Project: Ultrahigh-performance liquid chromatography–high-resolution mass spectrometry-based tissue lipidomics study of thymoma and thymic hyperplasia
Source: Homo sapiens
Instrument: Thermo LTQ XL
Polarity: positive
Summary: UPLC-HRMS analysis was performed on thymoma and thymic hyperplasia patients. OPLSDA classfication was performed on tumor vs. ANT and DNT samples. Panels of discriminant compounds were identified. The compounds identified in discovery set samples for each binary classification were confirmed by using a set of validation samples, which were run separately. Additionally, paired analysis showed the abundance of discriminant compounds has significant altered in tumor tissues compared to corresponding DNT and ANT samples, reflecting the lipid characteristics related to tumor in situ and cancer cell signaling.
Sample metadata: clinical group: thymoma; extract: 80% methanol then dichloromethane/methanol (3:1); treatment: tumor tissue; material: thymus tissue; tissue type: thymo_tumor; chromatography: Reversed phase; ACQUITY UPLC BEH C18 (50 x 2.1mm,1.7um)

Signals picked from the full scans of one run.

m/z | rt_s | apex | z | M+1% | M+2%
806.471 | 357 | 3.8e4 | 1 | 39 | 34
832.536 | 357 | 3.7e4 | 1 | 50 | 26
1025.680 | 357 | 1.4e4 | - | - | -
806.343 | 357 | 1.4e4 | 2 | 99 | -
744.573 | 357 | 1.4e4 | - | - | -
691.575 | 357 | 1.2e4 | - | - | -
807.543 | 358 | 5.5e4 | 1 | 63 | -
833.620 | 358 | 2.8e4 | - | - | -
832.523 | 358 | 2.2e4 | - | - | -
537.168 | 358 | 1.9e4 | - | - | -
806.307 | 358 | 1.6e4 | - | - | -
833.641 | 358 | 1.5e4 | - | - | -
806.777 | 358 | 1.3e4 | - | - | -
806.618 | 359 | 9.7e4 | 1 | 47 | -
790.540 | 359 | 6.5e4 | - | - | -
854.564 | 359 | 4.4e4 | - | - | -
714.542 | 359 | 2.5e4 | - | - | -
833.553 | 359 | 2.4e4 | - | - | -
778.575 | 359 | 1.8e4 | 1 | 55 | -
811.530 | 359 | 1.5e4 | - | - | -
369.351 | 360 | 6.7e4 | 1 | 28 | -
746.511 | 360 | 3.1e4 | 1 | 60 | -
1024.675 | 360 | 2.6e4 | - | - | -
208.149 | 360 | 1.7e4 | - | - | -
770.590 | 361 | 1.4e4 | - | - | -
750.563 | 362 | 1.7e4 | - | - | -
338.334 | 362 | 1.6e4 | - | - | -
855.568 | 362 | 1.5e4 | - | - | -
840.588 | 362 | 1.4e4 | - | - | -
832.524 | 362 | 1.4e4 | - | - | -
198.092 | 363 | 3.5e4 | - | - | -
884.613 | 363 | 2.9e4 | 1 | 51 | -
532.469 | 363 | 2.3e4 | - | - | -
767.686 | 363 | 2.2e4 | 1 | 37 | -
832.513 | 363 | 2.0e4 | - | - | -
384.360 | 363 | 1.5e4 | - | - | -
832.544 | 364 | 3.8e4 | - | - | -
492.477 | 364 | 3.1e4 | 1 | 49 | -
832.643 | 364 | 1.6e4 | - | - | -
680.480 | 364 | 1.3e4 | - | - | -
798.542 | 364 | 3.0e4 | 1 | 51 | -
819.607 | 364 | 1.3e4 | - | - | -
890.573 | 365 | 3.1e4 | - | - | -
706.501 | 366 | 2.5e4 | - | - | -
371.264 | 366 | 2.4e4 | - | - | -
703.676 | 367 | 4.6e4 | 1 | 53 | -
715.551 | 367 | 4.3e4 | 2 | 82 | -
723.048 | 367 | 3.7e4 | - | - | -
703.805 | 367 | 1.8e4 | 3 | 67 | -
703.892 | 367 | 1.4e4 | - | - | -
705.602 | 368 | 3.7e4 | - | - | -
787.529 | 368 | 3.1e4 | - | - | -
703.844 | 368 | 2.8e4 | 1 | 32 | -
774.541 | 368 | 2.6e4 | - | - | -
704.658 | 368 | 2.3e4 | - | - | -
742.532 | 368 | 2.3e4 | 1 | 37 | -
704.420 | 368 | 2.0e4 | - | - | -
703.875 | 368 | 1.9e4 | - | - | -
703.959 | 368 | 1.8e4 | 2 | 126 | -
703.906 | 368 | 1.4e4 | - | - | -
767.577 | 369 | 6.6e4 | - | - | -
704.625 | 369 | 6.1e4 | - | - | -
704.535 | 369 | 5.4e4 | 1 | 32 | -
685.564 | 369 | 3.2e4 | 1 | 51 | -
176.021 | 369 | 3.1e4 | - | - | -
704.393 | 369 | 2.9e4 | 1 | 54 | -
707.560 | 369 | 2.7e4 | - | - | -
703.316 | 369 | 2.5e4 | 2 | 95 | -
703.350 | 369 | 2.3e4 | 2 | 101 | -
1067.336 | 369 | 2.3e4 | - | - | -
156.241 | 369 | 2.1e4 | - | - | -
703.280 | 369 | 1.9e4 | 2 | 110 | -
703.288 | 369 | 1.8e4 | 2 | 129 | -
371.766 | 369 | 1.6e4 | - | - | -
703.225 | 369 | 1.5e4 | - | - | -
1066.853 | 369 | 1.5e4 | - | - | -
966.202 | 369 | 1.5e4 | - | - | -
702.576 | 369 | 1.4e4 | - | - | -
714.556 | 369 | 1.4e4 | 2 | 70 | -
1074.333 | 369 | 1.3e4 | - | - | -
704.615 | 370 | 1.2e5 | - | - | -
816.588 | 370 | 6.3e4 | - | - | -
703.833 | 370 | 3.0e4 | 2 | 51 | -
808.604 | 370 | 2.9e4 | - | - | -
703.377 | 370 | 2.2e4 | 3 | 164 | -
703.917 | 370 | 2.1e4 | 2 | 98 | -
703.244 | 370 | 2.1e4 | 1 | 49 | -
703.906 | 370 | 1.9e4 | 2 | 97 | -
704.002 | 370 | 1.8e4 | 3 | 84 | -
703.340 | 370 | 1.8e4 | - | - | -
703.989 | 370 | 1.8e4 | 3 | 84 | -
703.173 | 370 | 1.7e4 | - | - | -
891.576 | 370 | 1.5e4 | - | - | -
704.158 | 370 | 1.5e4 | 3 | 189 | -
703.936 | 370 | 1.4e4 | 3 | 72 | -
703.885 | 370 | 1.4e4 | 3 | 83 | -
176.637 | 370 | 1.3e4 | - | - | -
703.185 | 370 | 1.2e4 | - | - | -
703.643 | 371 | 8.7e4 | - | - | -
703.706 | 371 | 4.7e4 | - | - | -
